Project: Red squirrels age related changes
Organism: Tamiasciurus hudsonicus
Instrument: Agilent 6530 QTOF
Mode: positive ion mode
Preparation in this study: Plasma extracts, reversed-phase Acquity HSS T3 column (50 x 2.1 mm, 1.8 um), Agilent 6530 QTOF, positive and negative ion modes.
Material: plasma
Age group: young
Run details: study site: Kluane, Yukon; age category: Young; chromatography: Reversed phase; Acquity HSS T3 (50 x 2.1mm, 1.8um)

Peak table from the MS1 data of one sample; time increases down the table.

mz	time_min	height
439.320	23.11	2.4e3
643.293	23.11	2.4e3
837.572	23.11	2.3e3
167.011	23.12	5.8e3
144.970	23.12	3.3e3
705.512	23.12	3.2e3
749.540	23.12	2.4e3
191.109	23.13	1.3e4
617.460	23.13	4.2e3
311.234	23.13	3.2e3
436.343	23.14	1.2e4
803.544	23.14	8.1e3
182.972	23.14	7.1e3
74.097	23.14	7.1e3
588.400	23.14	5.0e3
573.433	23.14	4.4e3
493.211	23.14	3.9e3
464.373	23.14	3.6e3
149.022	23.14	2.9e3
597.382	23.14	2.9e3
566.419	23.14	9.9e3
613.380	23.14	4.6e3
529.406	23.14	4.4e3
485.378	23.14	4.3e3
302.687	23.14	2.6e3
473.242	23.15	9.5e3
225.649	23.15	4.6e3
397.323	23.15	3.9e3
57.071	23.15	3.3e3
147.068	23.15	3.0e3
643.284	23.15	3.0e3
246.162	23.15	2.6e3
259.191	23.16	9.7e3
402.357	23.16	7.2e3
455.275	23.16	5.7e3
129.054	23.16	5.5e3
409.276	23.16	5.3e3
498.268	23.16	5.1e3
71.086	23.16	4.8e3
377.321	23.16	4.2e3
388.341	23.16	3.9e3
241.181	23.16	2.9e3
567.376	23.17	9.6e3
364.264	23.17	9.4e3
269.227	23.17	4.5e3
235.168	23.18	4.3e3
181.119	23.18	3.8e3
249.184	23.18	2.6e3
815.634	23.19	8.9e3
468.404	23.19	6.2e3
497.351	23.19	4.5e3
592.435	23.19	2.4e3
326.237	23.19	1.5e4
440.374	23.19	1.4e4
401.341	23.19	7.0e3
281.166	23.19	2.7e3
580.433	23.20	9.0e3
538.416	23.20	4.4e3
185.150	23.20	3.3e3
385.343	23.20	2.9e3
327.283	23.20	2.9e3
539.404	23.20	2.4e3
369.351	23.21	7.9e3
245.226	23.21	7.8e3
367.332	23.21	4.2e3
169.105	23.21	3.2e3
643.291	23.21	3.1e3
601.515	23.21	2.8e3
199.168	23.21	2.7e3
758.569	23.21	2.6e3
834.583	23.22	8.2e3
619.293	23.22	3.7e3
375.293	23.22	3.6e3
786.599	23.22	3.5e3
483.362	23.22	2.9e3
603.297	23.22	2.6e3
520.349	23.22	2.5e3
579.296	23.22	2.4e3
272.948	23.22	2.3e3
309.244	23.23	9.9e3
513.357	23.23	5.7e3
617.476	23.23	3.1e3
790.561	23.24	1.1e4
856.570	23.24	9.4e3
411.248	23.24	4.5e3
334.308	23.24	4.0e3
381.220	23.24	3.4e3
391.213	23.24	3.2e3
477.360	23.24	3.1e3
412.243	23.24	2.9e3
627.396	23.24	2.9e3
782.563	23.24	2.8e3
391.321	23.24	2.6e3
542.334	23.24	2.6e3
607.498	23.24	1.5e4
840.573	23.24	1.1e4
182.630	23.24	1.1e4
380.231	23.24	9.4e3
836.547	23.24	8.5e3
467.208	23.24	7.5e3
369.234	23.24	7.1e3
444.256	23.24	6.8e3
366.228	23.24	6.5e3
329.244	23.24	6.4e3
453.255	23.24	5.9e3
439.280	23.24	5.8e3
682.522	23.24	4.4e3
390.334	23.24	3.9e3
683.532	23.24	3.8e3
518.326	23.24	3.7e3
808.582	23.24	3.4e3
629.477	23.24	3.2e3
631.413	23.24	3.1e3
381.300	23.24	3.0e3
440.276	23.24	2.8e3
451.347	23.24	2.8e3
448.275	23.24	2.8e3
203.144	23.24	2.8e3
780.553	23.24	2.7e3
689.562	23.24	2.6e3
809.626	23.24	2.4e3
544.339	23.24	2.3e3
606.454	23.24	2.3e3
796.548	23.25	1.3e4
427.263	23.25	6.4e3
399.255	23.25	5.8e3
479.373	23.25	3.3e3
922.753	23.25	2.6e3
686.462	23.25	2.6e3
495.305	23.26	1.1e4
421.255	23.26	8.9e3
434.213	23.26	6.6e3
435.218	23.26	5.6e3
531.313	23.26	3.1e3
647.458	23.26	2.8e3
440.186	23.26	2.3e3
583.368	23.27	7.7e3
774.567	23.27	5.9e3
567.379	23.27	5.8e3
183.131	23.27	3.2e3
679.522	23.29	2.6e3
884.560	23.29	2.4e3
678.533	23.29	6.9e3
680.532	23.29	3.3e3
639.409	23.29	2.5e3
433.266	23.30	1.1e4
675.676	23.30	1.1e4
394.268	23.30	7.0e3
383.398	23.30	6.1e3
188.648	23.30	5.7e3
697.653	23.30	3.5e3
396.256	23.30	3.5e3
661.391	23.30	2.4e3
209.161	23.30	2.3e3
603.411	23.31	1.2e4
309.694	23.31	8.0e3
408.246	23.31	7.5e3
538.388	23.31	6.4e3
546.358	23.31	2.7e3
647.508	23.31	2.4e3
451.337	23.32	3.4e3
409.326	23.32	3.4e3
604.401	23.32	3.2e3
410.237	23.32	3.1e3
167.067	23.32	2.8e3
839.560	23.32	2.3e3
630.366	23.33	1.3e4
614.371	23.33	1.1e4
553.407	23.33	7.4e3
818.589	23.33	4.4e3
427.349	23.33	3.3e3
413.270	23.33	2.6e3
182.969	23.34	8.9e3
423.320	23.34	8.4e3
401.342	23.34	6.9e3
527.341	23.34	4.3e3
822.566	23.34	2.9e3
772.559	23.34	2.8e3
687.558	23.34	9.5e3
709.569	23.34	3.0e3
794.542	23.34	2.4e3
362.309	23.35	1.3e4
671.570	23.35	6.6e3
192.118	23.35	5.0e3
290.927	23.35	2.4e3
606.449	23.36	1.6e4
628.434	23.36	7.3e3
838.557	23.36	3.9e3
322.704	23.36	3.6e3
723.451	23.36	2.5e3
923.012	23.36	2.4e3
343.261	23.37	1.0e4
180.117	23.37	8.7e3
579.388	23.37	8.4e3
664.435	23.37	2.4e3
642.423	23.38	3.4e3
548.817	23.39	4.4e3
620.413	23.39	4.1e3
427.763	23.39	2.8e3
337.268	23.39	2.4e3
155.111	23.39	1.3e4
290.237	23.39	1.2e4
816.578	23.39	9.9e3
196.135	23.39	7.7e3
271.263	23.39	7.5e3
517.335	23.39	6.3e3
369.352	23.39	5.9e3
598.396	23.39	5.6e3
310.751	23.39	4.9e3
425.363	23.39	3.1e3
786.599	23.39	3.1e3
576.386	23.40	4.0e3
798.565	23.40	3.8e3
789.608	23.40	2.9e3
496.342	23.40	2.7e3
597.381	23.40	2.5e3
772.552	23.41	5.3e3
719.560	23.41	3.8e3
718.505	23.41	2.9e3
722.514	23.41	2.3e3
554.373	23.42	5.0e3
510.346	23.43	5.8e3
532.360	23.43	5.8e3
585.380	23.43	3.0e3
734.896	23.43	3.0e3
727.425	23.43	2.6e3
703.548	23.44	4.1e3
898.584	23.44	3.6e3
144.969	23.44	3.4e3
726.911	23.44	3.3e3
687.563	23.44	6.0e3
488.334	23.44	5.2e3
864.576	23.44	2.3e3
419.317	23.45	5.4e3
910.594	23.45	4.9e3
147.953	23.45	4.5e3
395.312	23.45	3.4e3
583.400	23.45	3.0e3
820.559	23.45	2.8e3
466.820	23.45	2.5e3
182.972	23.46	7.8e3
444.310	23.46	3.0e3
464.372	23.46	3.0e3
267.268	23.46	2.8e3
571.399	23.47	8.2e3
540.822	23.47	5.8e3
897.753	23.47	3.2e3
821.594	23.47	3.1e3
683.520	23.47	2.8e3
549.810	23.47	2.6e3
158.011	23.47	2.5e3
661.531	23.49	6.4e3
733.548	23.49	3.3e3
777.577	23.49	2.9e3
816.582	23.49	7.2e3
319.261	23.49	7.0e3
691.536	23.49	5.1e3
742.508	23.49	4.9e3
464.382	23.49	3.4e3
734.562	23.49	2.4e3
718.505	23.50	1.0e4
691.541	23.50	4.4e3
616.433	23.50	3.2e3
689.531	23.50	2.8e3
378.729	23.51	2.5e3
503.376	23.52	3.4e3
645.492	23.52	3.0e3
347.297	23.52	2.8e3
369.277	23.53	5.0e3
503.384	23.53	3.7e3
97.969	23.53	3.4e3
801.592	23.53	2.4e3
800.579	23.54	5.0e3
557.438	23.54	3.1e3
146.960	23.54	2.4e3
188.979	23.54	4.0e3
673.585	23.54	3.5e3
513.413	23.54	3.1e3
569.389	23.55	9.7e3
818.592	23.55	6.3e3
840.573	23.55	4.9e3
155.003	23.55	4.0e3
672.578	23.55	3.7e3
726.552	23.55	2.4e3
883.766	23.55	2.3e3
116.986	23.56	7.9e3
98.962	23.56	5.0e3
469.380	23.56	3.9e3
585.382	23.57	1.2e4
174.958	23.57	9.3e3
129.978	23.57	3.4e3
182.970	23.58	9.0e3
736.536	23.58	8.9e3
455.317	23.58	7.1e3
608.462	23.58	4.1e3
144.968	23.58	3.4e3
146.957	23.58	2.7e3
128.957	23.58	2.4e3
881.750	23.58	2.3e3
176.953	23.59	5.6e3
919.729	23.59	4.3e3
139.983	23.59	4.1e3
479.378	23.59	2.4e3
748.536	23.59	7.7e3
421.331	23.59	5.8e3
802.602	23.59	5.8e3
935.746	23.59	2.5e3
824.581	23.60	7.3e3
717.558	23.60	6.1e3
912.603	23.60	5.3e3
739.539	23.60	3.2e3
272.950	23.60	2.7e3
688.549	23.60	2.3e3
101.965	23.61	9.1e3
707.571	23.61	8.6e3
445.368	23.61	7.1e3
167.010	23.61	6.5e3
723.508	23.61	4.3e3
734.579	23.61	3.6e3
760.568	23.61	2.6e3
875.708	23.61	2.5e3
378.256	23.61	2.4e3
756.561	23.62	1.1e4
729.559	23.62	8.8e3
144.972	23.62	3.3e3
917.721	23.63	1.4e4
122.977	23.63	3.3e3
751.538	23.63	2.9e3
595.422	23.63	2.9e3
384.255	23.63	2.3e3
425.341	23.64	6.0e3
126.986	23.64	5.1e3
113.976	23.64	4.4e3
939.762	23.64	4.1e3
182.630	23.64	2.4e3
567.371	23.64	1.1e4
555.404	23.64	4.7e3
181.125	23.64	2.9e3
385.345	23.64	2.5e3
386.753	23.65	4.1e3
362.338	23.65	2.5e3
366.236	23.66	3.2e3
694.507	23.66	2.6e3
367.234	23.66	2.5e3
848.582	23.66	2.4e3
531.813	23.66	2.3e3
900.604	23.66	2.3e3
705.555	23.67	1.2e4
727.538	23.67	7.4e3
185.988	23.67	5.1e3
372.255	23.67	3.6e3
451.286	23.67	3.3e3
551.376	23.68	6.6e3
453.335	23.69	1.3e4
173.961	23.69	1.1e4
940.771	23.69	3.1e3
205.988	23.69	4.3e3
608.998	23.69	3.7e3
290.929	23.69	3.2e3
304.943	23.69	2.8e3
170.984	23.69	2.3e3
318.950	23.69	2.3e3
133.930	23.70	5.4e3
143.030	23.70	4.9e3
566.419	23.70	4.8e3
305.019	23.70	2.7e3
615.394	23.70	2.6e3
550.418	23.70	2.4e3
569.390	23.70	2.4e3
323.710	23.71	7.6e3
135.926	23.71	3.7e3
388.354	23.71	3.5e3
879.750	23.71	3.0e3
578.450	23.71	2.7e3
366.371	23.71	2.3e3
64.016	23.72	3.2e3
159.000	23.72	2.6e3
128.984	23.72	2.3e3
127.957	23.73	1.3e4
718.581	23.73	5.6e3
214.988	23.73	4.3e3
517.394	23.73	3.8e3
437.356	23.73	3.4e3
159.000	23.73	2.9e3
562.447	23.73	2.4e3
935.735	23.73	2.4e3
431.354	23.74	3.7e3
167.069	23.74	3.1e3
581.446	23.74	2.9e3
681.462	23.74	2.6e3
187.983	23.74	3.7e3
170.986	23.74	2.4e3
750.548	23.75	1.3e4
169.984	23.75	8.3e3
818.538	23.75	3.8e3
708.539	23.75	3.1e3
476.406	23.75	2.8e3
728.554	23.75	2.5e3
720.528	23.76	6.6e3
781.513	23.76	4.8e3
